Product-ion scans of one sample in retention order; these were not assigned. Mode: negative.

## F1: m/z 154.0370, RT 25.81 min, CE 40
61.9880; 8 / 66.0347; 4 / 85.0043; 56 / 86.9522; 5 / 87.9998; 5 / 115.1575; 5 / 127.0261; 100 / 127.0766; 5 / 154.0369; 19

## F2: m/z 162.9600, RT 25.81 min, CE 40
56.9956; 82 / 61.9880; 31 / 73.0115; 18 / 89.0427; 23 / 116.9208; 100 / 122.9674; 68 / 133.0657; 89 / 145.8905; 41 / 147.0815; 24

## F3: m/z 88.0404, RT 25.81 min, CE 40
52.4538; 100 / 65.7785; 75 / 73.6897; 88 / 88.0404; 94

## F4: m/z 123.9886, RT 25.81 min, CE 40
59.8227; 79 / 64.8412; 83 / 78.9358; 81 / 102.2840; 84 / 116.6141; 100

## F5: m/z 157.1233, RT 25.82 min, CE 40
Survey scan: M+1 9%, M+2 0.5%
55.1259; 81 / 117.9287; 100 / 132.6434; 93

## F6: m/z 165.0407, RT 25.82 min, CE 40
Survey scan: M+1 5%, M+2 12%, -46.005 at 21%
74.9909; 8 / 91.0221; 5 / 93.0012; 5 / 121.0294; 20 / 149.0095; 100 / 165.0410; 21

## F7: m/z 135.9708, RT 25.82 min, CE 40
109.9419; 64 / 135.9710; 100

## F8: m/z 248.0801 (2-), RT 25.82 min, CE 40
60.8671; 5 / 61.9882; 16 / 68.6652; 5 / 72.6373; 5 / 98.3288; 5 / 138.3749; 5 / 184.0018; 85 / 184.5045; 8 / 248.0801; 100 / 273.0424; 5

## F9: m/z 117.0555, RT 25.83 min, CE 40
99.9257; 100

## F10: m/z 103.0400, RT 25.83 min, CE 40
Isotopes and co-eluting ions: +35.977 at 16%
67.6923; 82 / 80.4990; 88 / 98.3105; 100

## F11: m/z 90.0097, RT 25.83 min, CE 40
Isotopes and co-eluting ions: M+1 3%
80.2700; 1 / 88.2995; 1 / 90.0097; 100

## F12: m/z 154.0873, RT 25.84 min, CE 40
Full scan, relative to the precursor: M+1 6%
61.9883; 14 / 66.0096; 5 / 66.0347; 5 / 85.0043; 65 / 88.0005; 6 / 102.0311; 7 / 127.0261; 100 / 154.0873; 94

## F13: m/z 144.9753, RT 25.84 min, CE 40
51.3272; 100 / 68.3156; 91 / 75.2002; 90 / 86.9383; 89 / 108.6259; 90 / 119.4210; 96

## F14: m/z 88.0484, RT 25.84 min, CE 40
74.7967; 29 / 84.7120; 27 / 88.0486; 100

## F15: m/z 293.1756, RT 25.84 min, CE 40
96.9601; 87 / 118.0555; 13 / 220.1465; 35 / 221.1541; 78 / 236.1053; 54 / 293.1786; 100

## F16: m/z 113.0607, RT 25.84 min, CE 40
68.9957; 100

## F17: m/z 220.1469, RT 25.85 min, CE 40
148.0531; 7 / 205.1234; 28 / 220.1471; 100

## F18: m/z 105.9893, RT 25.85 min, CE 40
59.9963; 100 / 71.8953; 14 / 78.9589; 47 / 84.0511; 14 / 105.9891; 23

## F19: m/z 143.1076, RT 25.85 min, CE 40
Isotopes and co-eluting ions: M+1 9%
50.1247; 95 / 57.4925; 86 / 63.4352; 86 / 72.0126; 97 / 81.9995; 86 / 127.6125; 100

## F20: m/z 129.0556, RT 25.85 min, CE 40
55.0234; 82 / 58.4022; 89 / 59.7755; 79 / 71.7554; 79 / 85.0888; 100

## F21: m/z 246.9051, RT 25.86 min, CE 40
70.9714; 4 / 136.8277; 4 / 246.9052; 100

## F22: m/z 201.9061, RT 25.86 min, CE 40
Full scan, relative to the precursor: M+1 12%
97.7278; 4 / 99.9259; 6 / 116.9285; 100

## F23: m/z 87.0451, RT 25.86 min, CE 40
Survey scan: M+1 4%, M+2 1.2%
59.0518; 3 / 63.9907; 3 / 87.0451; 100

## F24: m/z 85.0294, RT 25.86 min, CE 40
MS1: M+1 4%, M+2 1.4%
65.0014; 13 / 85.0296; 100

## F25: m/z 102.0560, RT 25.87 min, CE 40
61.9881; 100 / 73.0295; 95 / 79.9222; 38 / 102.0558; 69

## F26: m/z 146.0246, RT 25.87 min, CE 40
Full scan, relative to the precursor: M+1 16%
59.3818; 17 / 60.5481; 14 / 61.3420; 15 / 61.9882; 20 / 62.6806; 15 / 62.7723; 13 / 91.7944; 16 / 112.4122; 16 / 129.3199; 16 / 146.0247; 100

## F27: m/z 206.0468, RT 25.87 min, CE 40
63.0392; 5 / 79.9573; 23 / 166.0544; 100 / 192.9511; 4 / 197.0587; 4

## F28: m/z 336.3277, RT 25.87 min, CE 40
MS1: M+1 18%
82.9850; 9 / 128.2579; 9 / 149.8662; 11 / 207.6456; 11 / 208.6684; 11 / 255.5516; 12 / 336.3283; 100

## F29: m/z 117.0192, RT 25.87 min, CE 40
99.9257; 100

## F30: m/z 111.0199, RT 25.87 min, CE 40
51.6640; 31 / 60.2865; 34 / 65.9985; 38 / 81.2780; 32 / 98.8509; 38 / 111.0201; 100

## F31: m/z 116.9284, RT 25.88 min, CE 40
50.0381; 6 / 53.9629; 6 / 59.0178; 5 / 100.9257; 100

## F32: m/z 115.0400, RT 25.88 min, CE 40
65.9299; 29 / 97.9311; 100

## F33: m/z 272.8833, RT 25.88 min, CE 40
61.9882; 24 / 116.9285; 100 / 272.8832; 35

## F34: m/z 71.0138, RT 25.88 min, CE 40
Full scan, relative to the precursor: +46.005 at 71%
52.9286; 19 / 57.2542; 13 / 68.8772; 14 / 71.0137; 100

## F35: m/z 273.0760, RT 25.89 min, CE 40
61.9882; 30 / 116.9285; 100 / 117.9286; 6

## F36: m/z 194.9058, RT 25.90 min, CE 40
107.0135; 6 / 117.9284; 8 / 125.0239; 6 / 135.0086; 31 / 153.0191; 11 / 160.8922; 5 / 177.8951; 76 / 178.9031; 11 / 181.0017; 100

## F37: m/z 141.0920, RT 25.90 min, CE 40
54.7959; 77 / 85.8000; 75 / 94.3598; 100 / 98.7689; 71

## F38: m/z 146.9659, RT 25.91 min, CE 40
50.6378; 9 / 53.7086; 10 / 55.4237; 10 / 61.9882; 100 / 62.2201; 9 / 95.9632; 9 / 104.7255; 10

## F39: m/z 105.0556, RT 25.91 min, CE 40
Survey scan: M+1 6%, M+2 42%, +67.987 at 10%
54.7569; 63 / 59.0137; 100 / 96.0630; 69

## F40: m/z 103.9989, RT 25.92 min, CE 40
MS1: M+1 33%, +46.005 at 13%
70.6733; 100

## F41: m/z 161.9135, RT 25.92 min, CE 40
115.9206; 100 / 161.9137; 14

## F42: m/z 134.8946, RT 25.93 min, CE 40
93.0344; 9 / 99.9263; 5 / 107.0503; 6 / 134.8946; 100

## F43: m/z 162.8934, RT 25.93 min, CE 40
56.9956; 9 / 61.9881; 4 / 116.9208; 13 / 118.9930; 2 / 119.0501; 2 / 122.9676; 10 / 133.0659; 9 / 140.9778; 4 / 145.8901; 5 / 162.8935; 100

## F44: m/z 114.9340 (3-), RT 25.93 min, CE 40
50.5477; 7 / 52.3237; 7 / 53.9858; 6 / 71.0502; 14 / 97.9312; 27 / 103.6495; 9 / 114.9341; 100 / 267.3622; 8

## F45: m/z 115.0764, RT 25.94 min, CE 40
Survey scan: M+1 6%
65.2727; 10 / 67.5348; 10 / 69.1391; 10 / 71.6973; 11 / 99.9260; 100

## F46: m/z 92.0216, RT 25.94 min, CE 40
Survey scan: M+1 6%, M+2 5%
59.9672; 6 / 60.9668; 12 / 74.9907; 28 / 75.9902; 100 / 75.9943; 15

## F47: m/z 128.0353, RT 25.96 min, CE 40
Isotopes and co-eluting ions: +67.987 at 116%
54.5537; 40 / 54.9142; 41 / 55.4368; 38 / 67.7743; 34 / 74.1834; 41 / 76.8690; 34 / 128.0356; 100

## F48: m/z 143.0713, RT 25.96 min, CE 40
50.1735; 70 / 62.0508; 82 / 74.1502; 70 / 75.3455; 79 / 81.3553; 74 / 125.7255; 100 / 135.5255; 73

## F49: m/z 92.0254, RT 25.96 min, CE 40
59.9671; 6 / 60.9669; 7 / 74.9908; 18 / 75.9902; 100 / 75.9943; 15 / 92.0214; 8

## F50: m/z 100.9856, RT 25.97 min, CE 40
50.1949; 87 / 52.9856; 80 / 67.2916; 100

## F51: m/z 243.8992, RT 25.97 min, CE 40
61.9882; 100 / 74.9795; 4 / 87.0445; 4 / 93.0346; 5 / 97.9236; 5 / 136.8877; 4 / 138.0192; 6 / 197.9063; 17 / 226.1095; 7 / 243.8998; 33

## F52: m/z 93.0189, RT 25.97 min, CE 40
65.0396; 100 / 73.0115; 24 / 74.9909; 53 / 76.9876; 50

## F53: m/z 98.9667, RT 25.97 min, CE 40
54.4113; 56 / 57.0344; 100 / 57.5900; 51 / 62.4316; 61 / 69.8410; 54 / 74.7541; 50 / 85.2317; 49 / 87.4260; 53

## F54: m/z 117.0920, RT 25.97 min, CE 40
99.9257; 100

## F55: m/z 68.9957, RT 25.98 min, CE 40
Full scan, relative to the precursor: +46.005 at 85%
61.7235; 5 / 62.5912; 6 / 68.9956; 100

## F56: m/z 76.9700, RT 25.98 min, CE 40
59.9670; 2 / 59.9850; 2 / 61.9643; 1 / 76.9700; 100

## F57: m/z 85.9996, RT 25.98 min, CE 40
51.4663; 6 / 51.8435; 7 / 52.9117; 7 / 61.2065; 6 / 85.9996; 100

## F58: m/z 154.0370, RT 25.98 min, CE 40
61.9881; 14 / 66.0096; 9 / 85.0043; 62 / 102.0311; 4 / 127.0261; 100 / 132.0404; 4 / 154.0377; 21

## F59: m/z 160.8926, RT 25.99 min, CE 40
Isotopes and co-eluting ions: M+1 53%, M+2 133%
60.9929; 12 / 72.9696; 6 / 85.0293; 3 / 116.9286; 5 / 143.8900; 9 / 160.8927; 100

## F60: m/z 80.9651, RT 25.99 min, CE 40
78.9589; 9 / 80.9651; 100

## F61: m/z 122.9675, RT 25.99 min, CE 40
55.3955; 25 / 65.8030; 23 / 68.5483; 26 / 78.9589; 100 / 81.9349; 28

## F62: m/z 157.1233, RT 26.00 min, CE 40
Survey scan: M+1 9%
58.0029; 100

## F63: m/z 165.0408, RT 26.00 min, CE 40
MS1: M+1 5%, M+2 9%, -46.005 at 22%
74.9906; 10 / 121.0294; 21 / 149.0094; 100 / 165.0411; 21

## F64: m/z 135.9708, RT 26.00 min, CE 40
109.9418; 52 / 135.9709; 100

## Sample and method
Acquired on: Thermo Q Exactive HF-X Orbitrap
Method: negative ion data-dependent MS/MS
Run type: pooled QC
Sample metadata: chromatography: HILIC; SeQuant ZIC- pHILIC (150 x 2.1mm,5um); material: Blood (serum)
Title: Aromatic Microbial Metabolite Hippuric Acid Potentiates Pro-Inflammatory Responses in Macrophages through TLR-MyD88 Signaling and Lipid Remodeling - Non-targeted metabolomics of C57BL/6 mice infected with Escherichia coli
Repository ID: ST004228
